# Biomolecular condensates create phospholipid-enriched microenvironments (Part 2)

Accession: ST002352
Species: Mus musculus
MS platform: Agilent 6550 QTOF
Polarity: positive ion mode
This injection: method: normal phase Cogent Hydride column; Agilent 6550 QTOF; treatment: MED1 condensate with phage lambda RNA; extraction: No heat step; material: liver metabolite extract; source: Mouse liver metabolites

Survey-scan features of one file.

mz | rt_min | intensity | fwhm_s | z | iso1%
236.2 | 1.45 | 1.8e4 | 7 | - | -
109.1 | 1.47 | 3.4e4 | 7 | - | -
123.1 | 1.47 | 2.1e4 | 22 | - | -
1000.8 | 1.47 | 2.1e4 | 8 | 1 | 72
147.1 | 1.47 | 1.7e4 | 14 | - | -
149.1 | 1.47 | 1.6e4 | 17 | - | -
323.2 | 1.47 | 1.6e4 | 20 | - | -
274.2 | 1.48 | 3.3e4 | 13 | - | -
295.2 | 1.48 | 2.5e4 | 15 | - | -
312.3 | 1.48 | 2.1e4 | 21 | - | -
281.2 | 1.48 | 1.7e4 | 14 | - | -
511.2 | 1.48 | 1.5e4 | 4 | - | -
200.2 | 1.50 | 3.2e4 | 6 | - | -
107.1 | 1.50 | 1.6e4 | 15 | - | -
721.5 | 1.50 | 1.6e4 | 14 | - | -
390.3 | 1.50 | 1.5e4 | 7 | - | -
342.3 | 1.50 | 1.4e4 | 13 | - | -
249.2 | 1.50 | 1.3e4 | 9 | - | -
170.1 | 1.52 | 3.3e4 | 9 | - | -
518.3 | 1.52 | 3.3e4 | 11 | 1 | 33
267.2 | 1.52 | 3.1e4 | 15 | - | -
554.3 | 1.52 | 3.0e4 | 4 | - | -
547.5 | 1.52 | 2.9e4 | 6 | - | -
212.2 | 1.52 | 2.8e4 | 14 | - | -
253.2 | 1.52 | 2.1e4 | 15 | - | -
216.2 | 1.52 | 1.7e4 | 7 | - | -
188.1 | 1.52 | 1.6e4 | 7 | - | -
501.3 | 1.52 | 1.5e4 | 7 | - | -
396.3 | 1.52 | 1.4e4 | 4 | - | -
125.1 | 1.52 | 1.3e4 | 6 | - | -
93.1 | 1.52 | 1.2e4 | 12 | - | -
283.2 | 1.53 | 3.2e4 | 8 | - | -
326.3 | 1.53 | 2.9e4 | 5 | - | -
324.3 | 1.53 | 2.6e4 | 5 | - | -
428.3 | 1.53 | 2.4e4 | 8 | - | -
153.1 | 1.53 | 2.3e4 | 25 | - | -
333.3 | 1.53 | 2.3e4 | 6 | - | -
121.1 | 1.53 | 2.2e4 | 14 | - | -
356.3 | 1.53 | 1.5e4 | 11 | - | -
260.2 | 1.53 | 1.3e4 | 12 | - | -
263.2 | 1.53 | 1.3e4 | 11 | - | -
288.2 | 1.53 | 1.1e4 | 13 | - | -
392.3 | 1.55 | 3.3e4 | 7 | - | -
258.2 | 1.55 | 3.3e4 | 8 | - | -
308.3 | 1.55 | 2.7e4 | 9 | - | -
384.3 | 1.55 | 2.5e4 | 13 | - | -
332.3 | 1.55 | 2.0e4 | 8 | - | -
442.4 | 1.55 | 1.8e4 | 11 | - | -
286.2 | 1.55 | 1.6e4 | 4 | - | -
191.2 | 1.55 | 1.5e4 | 7 | - | -
292.2 | 1.55 | 1.4e4 | 10 | - | -
142.1 | 1.55 | 1.3e4 | 7 | - | -
309.2 | 1.55 | 1.3e4 | 10 | - | -
184.2 | 1.55 | 9.9e3 | 6 | - | -
356.3 | 1.56 | 2.8e4 | 12 | - | -
238.2 | 1.56 | 2.5e4 | 9 | - | -
398.3 | 1.56 | 2.3e4 | 12 | - | -
426.4 | 1.56 | 2.2e4 | 12 | - | -
328.3 | 1.56 | 2.2e4 | 10 | - | -
721.6 | 1.56 | 2.1e4 | 8 | 1 | 49
267.2 | 1.56 | 2.1e4 | 13 | - | -
400.3 | 1.56 | 2.1e4 | 13 | - | -
358.3 | 1.56 | 2.1e4 | 8 | - | -
329.2 | 1.56 | 2.0e4 | 8 | - | -
408.4 | 1.56 | 1.9e4 | 9 | - | -
259.2 | 1.56 | 1.9e4 | 11 | - | -
301.2 | 1.56 | 1.7e4 | 13 | - | -
115.1 | 1.56 | 1.7e4 | 13 | - | -
207.1 | 1.56 | 1.5e4 | 22 | - | -
119.1 | 1.56 | 1.5e4 | 12 | - | -
135.1 | 1.56 | 1.5e4 | 10 | - | -
430.4 | 1.56 | 1.4e4 | 11 | - | -
322.3 | 1.56 | 1.3e4 | 6 | - | -
202.1 | 1.56 | 1.1e4 | 9 | - | -
295.3 | 1.56 | 1.1e4 | 10 | - | -
302.2 | 1.56 | 1.1e4 | 10 | - | -
239.2 | 1.58 | 3.2e4 | 9 | - | -
737.6 | 1.58 | 3.2e4 | 7 | 1 | 44
342.3 | 1.58 | 3.1e4 | 7 | - | -
270.2 | 1.58 | 2.9e4 | 10 | - | -
364.2 | 1.58 | 2.9e4 | 11 | - | -
225.1 | 1.58 | 2.9e4 | 14 | - | -
223.2 | 1.58 | 2.8e4 | 12 | - | -
315.3 | 1.58 | 2.5e4 | 11 | - | -
237.2 | 1.58 | 2.4e4 | 12 | - | -
253.2 | 1.58 | 2.4e4 | 15 | - | -
328.3 | 1.58 | 2.4e4 | 4 | - | -
357.3 | 1.58 | 2.3e4 | 11 | - | -
137.1 | 1.58 | 2.3e4 | 9 | - | -
253.2 | 1.58 | 2.3e4 | 10 | - | -
411.4 | 1.58 | 2.3e4 | 9 | - | -
121.1 | 1.58 | 2.2e4 | 13 | - | -
268.2 | 1.58 | 2.2e4 | 7 | - | -
251.2 | 1.58 | 2.1e4 | 7 | - | -
279.2 | 1.58 | 2.1e4 | 11 | - | -
225.2 | 1.58 | 2.0e4 | 14 | - | -
360.3 | 1.58 | 2.0e4 | 14 | - | -
179.1 | 1.58 | 2.0e4 | 18 | - | -
383.3 | 1.58 | 2.0e4 | 14 | - | -
131.1 | 1.58 | 1.9e4 | 15 | - | -
324.3 | 1.58 | 1.9e4 | 6 | - | -
290.2 | 1.58 | 1.9e4 | 10 | - | -
723.7 | 1.58 | 1.8e4 | 13 | 1 | 50
397.4 | 1.58 | 1.7e4 | 12 | - | -
235.2 | 1.58 | 1.7e4 | 13 | - | -
267.2 | 1.58 | 1.7e4 | 11 | - | -
139.1 | 1.58 | 1.7e4 | 13 | - | -
265.2 | 1.58 | 1.6e4 | 11 | - | -
139.1 | 1.58 | 1.6e4 | 14 | - | -
403.2 | 1.58 | 1.6e4 | 7 | - | -
99.0 | 1.58 | 1.6e4 | 11 | - | -
302.2 | 1.58 | 1.6e4 | 4 | - | -
318.2 | 1.58 | 1.5e4 | 11 | - | -
141.1 | 1.58 | 1.5e4 | 15 | - | -
397.3 | 1.58 | 1.5e4 | 13 | - | -
185.1 | 1.58 | 1.4e4 | 11 | - | -
320.2 | 1.58 | 1.4e4 | 9 | - | -
309.2 | 1.58 | 1.4e4 | 12 | - | -
318.2 | 1.58 | 1.4e4 | 12 | - | -
122.1 | 1.58 | 1.4e4 | 13 | - | -
151.1 | 1.58 | 1.3e4 | 8 | - | -
238.2 | 1.58 | 1.3e4 | 7 | - | -
409.4 | 1.58 | 1.3e4 | 12 | - | -
221.2 | 1.58 | 1.2e4 | 13 | - | -
101.1 | 1.58 | 1.2e4 | 12 | - | -
426.4 | 1.58 | 1.2e4 | 11 | - | -
165.1 | 1.58 | 1.2e4 | 12 | - | -
332.2 | 1.58 | 1.1e4 | 10 | - | -
171.1 | 1.58 | 1.1e4 | 8 | - | -
207.2 | 1.58 | 1.0e4 | 6 | - | -
153.1 | 1.58 | 9.8e3 | 8 | - | -
277.2 | 1.58 | 9.5e3 | 10 | - | -
314.3 | 1.60 | 3.1e4 | 9 | - | -
380.3 | 1.60 | 2.9e4 | 7 | - | -
472.4 | 1.60 | 2.9e4 | 5 | - | -
330.3 | 1.60 | 2.5e4 | 9 | - | -
351.2 | 1.60 | 2.1e4 | 15 | - | -
383.4 | 1.60 | 1.9e4 | 14 | - | -
111.1 | 1.60 | 1.9e4 | 13 | - | -
155.1 | 1.60 | 1.9e4 | 16 | - | -
753.6 | 1.60 | 1.7e4 | 7 | - | -
294.2 | 1.60 | 1.7e4 | 7 | - | -
165.1 | 1.60 | 1.6e4 | 14 | - | -
273.2 | 1.60 | 1.6e4 | 13 | - | -
427.4 | 1.60 | 1.5e4 | 13 | - | -
739.7 | 1.60 | 1.4e4 | 6 | - | -
309.2 | 1.60 | 1.4e4 | 10 | - | -
309.3 | 1.60 | 1.1e4 | 11 | - | -
278.2 | 1.60 | 1.1e4 | 6 | - | -
442.4 | 1.60 | 1.1e4 | 9 | - | -
232.2 | 1.60 | 1.0e4 | 11 | - | -
304.2 | 1.60 | 9.9e3 | 10 | - | -
157.1 | 1.60 | 9.6e3 | 5 | - | -
169.1 | 1.60 | 8.7e3 | 7 | - | -
441.3 | 1.61 | 1.8e4 | 4 | - | -
264.2 | 1.61 | 1.2e4 | 5 | - | -
185.2 | 1.61 | 9.3e3 | 9 | - | -
536.4 | 1.63 | 3.1e4 | 3 | - | -
396.4 | 1.63 | 1.5e4 | 11 | - | -
243.2 | 1.63 | 1.3e4 | 5 | - | -
113.0 | 1.63 | 1.3e4 | 11 | - | -
229.1 | 1.65 | 3.4e4 | 11 | - | -
452.4 | 1.65 | 3.3e4 | 6 | 1 | 31
579.5 | 1.65 | 2.8e4 | 7 | 1 | 55
419.2 | 1.65 | 2.3e4 | 5 | - | -
419.1 | 1.65 | 2.2e4 | 9 | - | -
467.4 | 1.65 | 9.2e3 | 6 | - | -
281.2 | 1.67 | 3.0e4 | 11 | - | -
268.0 | 1.67 | 2.6e4 | 7 | - | -
169.1 | 1.67 | 2.4e4 | 13 | - | -
197.2 | 1.67 | 2.3e4 | 13 | - | -
595.5 | 1.67 | 2.2e4 | 7 | - | -
637.3 | 1.67 | 2.1e4 | 16 | - | -
276.2 | 1.67 | 1.9e4 | 14 | - | -
179.1 | 1.67 | 1.7e4 | 13 | - | -
611.5 | 1.67 | 1.6e4 | 5 | - | -
270.2 | 1.67 | 1.5e4 | 14 | - | -
316.2 | 1.67 | 1.4e4 | 14 | - | -
395.4 | 1.67 | 1.1e4 | 5 | - | -
581.5 | 1.67 | 1.0e4 | 6 | - | -
198.2 | 1.68 | 3.2e4 | 6 | - | -
183.1 | 1.68 | 2.4e4 | 54 | - | -
343.2 | 1.68 | 2.0e4 | 10 | - | -
151.0 | 1.68 | 1.9e4 | 5 | - | -
238.2 | 1.68 | 1.5e4 | 10 | - | -
314.1 | 1.68 | 1.4e4 | 14 | - | -
183.1 | 1.68 | 1.4e4 | 12 | - | -
381.4 | 1.68 | 1.2e4 | 10 | - | -
302.2 | 1.68 | 1.2e4 | 6 | - | -
609.5 | 1.68 | 1.1e4 | 5 | - | -
613.5 | 1.70 | 1.9e4 | 5 | - | -
274.2 | 1.70 | 1.8e4 | 16 | - | -
404.3 | 1.70 | 1.2e4 | 9 | - | -
441.4 | 1.70 | 1.2e4 | 7 | - | -
126.0 | 1.71 | 3.0e4 | 4 | - | -
552.2 | 1.71 | 2.4e4 | 3 | - | -
315.3 | 1.76 | 2.8e4 | 4 | - | -
187.1 | 1.76 | 2.5e4 | 8 | - | -
473.3 | 1.76 | 1.9e4 | 23 | - | -
385.1 | 1.78 | 3.4e4 | 18 | - | -
